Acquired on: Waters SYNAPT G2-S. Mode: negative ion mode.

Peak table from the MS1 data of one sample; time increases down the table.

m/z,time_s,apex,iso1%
729.624,1039,3.5e2,-
234.155,1039,3.3e2,-
314.948,1039,3.2e2,-
333.931,1039,2.9e2,-
339.246,1039,2.7e2,-
365.189,1046,3.8e2,-
459.307,1046,3.6e2,-
255.125,1046,3.5e2,-
474.265,1046,3.4e2,-
509.122,1046,3.2e2,-
461.141,1046,3.2e2,-
411.370,1046,3.2e2,-
604.834,1046,3.0e2,-
152.044,1046,2.9e2,-
383.306,1049,3.6e2,-
241.112,1049,3.2e2,-
281.139,1052,4.0e2,-
323.904,1052,3.6e2,-
275.090,1052,3.5e2,-
1015.738,1052,3.5e2,-
694.588,1052,3.3e2,-
298.954,1052,2.9e2,-
227.097,1055,3.8e2,-
209.160,1055,3.4e2,-
201.119,1058,4.0e2,-
754.601,1058,3.8e2,-
323.146,1058,3.6e2,-
738.608,1058,3.4e2,-
237.912,1058,3.4e2,-
272.999,1058,3.2e2,-
616.314,1058,3.0e2,-
640.409,1061,3.8e2,-
207.109,1061,3.7e2,-
584.780,1061,3.5e2,-
1064.883,1061,3.3e2,-
313.175,1061,3.2e2,-
167.042,1061,3.2e2,-
285.169,1061,2.9e2,-
305.173,1064,3.8e2,-
533.264,1064,3.8e2,-
301.214,1064,3.7e2,-
652.756,1064,3.7e2,-
354.841,1064,3.3e2,-
93.057,1064,3.2e2,-
161.901,1064,3.1e2,-
208.992,1068,3.9e2,-
355.241,1068,3.6e2,-
728.592,1068,3.0e2,-
267.234,1071,3.0e2,-
350.938,1075,3.7e2,-
283.152,1075,3.6e2,-
1074.905,1075,3.6e2,-
206.947,1075,3.2e2,-
411.333,1075,3.2e2,-
714.793,1075,3.2e2,-
279.125,1075,3.1e2,-
245.087,1075,2.5e2,-
265.181,1078,3.8e2,-
283.226,1078,3.4e2,-
263.131,1078,3.4e2,-
103.987,1078,3.3e2,-
192.122,1078,2.7e2,-
265.110,1081,3.6e2,-
145.060,1081,3.2e2,-
353.222,1081,3.2e2,-
356.836,1081,3.2e2,-
269.249,1081,2.8e2,-
256.237,1084,3.4e2,-
243.162,1084,3.3e2,-
154.914,1084,3.1e2,-
398.218,1084,2.8e2,-
317.947,1087,3.4e2,-
481.404,1087,3.2e2,-
281.101,1087,3.1e2,-
247.172,1090,4.0e2,-
257.177,1090,3.5e2,-
362.188,1090,3.1e2,-
485.325,1090,3.0e2,-
411.306,1093,4.0e2,-
365.226,1093,3.5e2,-
835.552,1093,3.1e2,-
169.095,1093,3.0e2,-
693.487,1093,2.7e2,-
224.133,1096,3.7e2,-
736.430,1096,3.7e2,-
319.224,1096,3.7e2,-
257.009,1096,3.6e2,-
865.520,1096,3.4e2,-
290.139,1096,3.0e2,-
286.144,1096,3.0e2,-
215.134,1096,2.9e2,-
165.028,1100,4.0e2,-
211.139,1100,3.8e2,-
463.289,1100,3.4e2,-
362.158,1100,2.8e2,-
251.018,1104,3.9e2,-
265.109,1104,3.8e2,-
394.163,1104,3.0e2,-
638.550,1104,2.7e2,-
299.220,1104,2.7e2,-
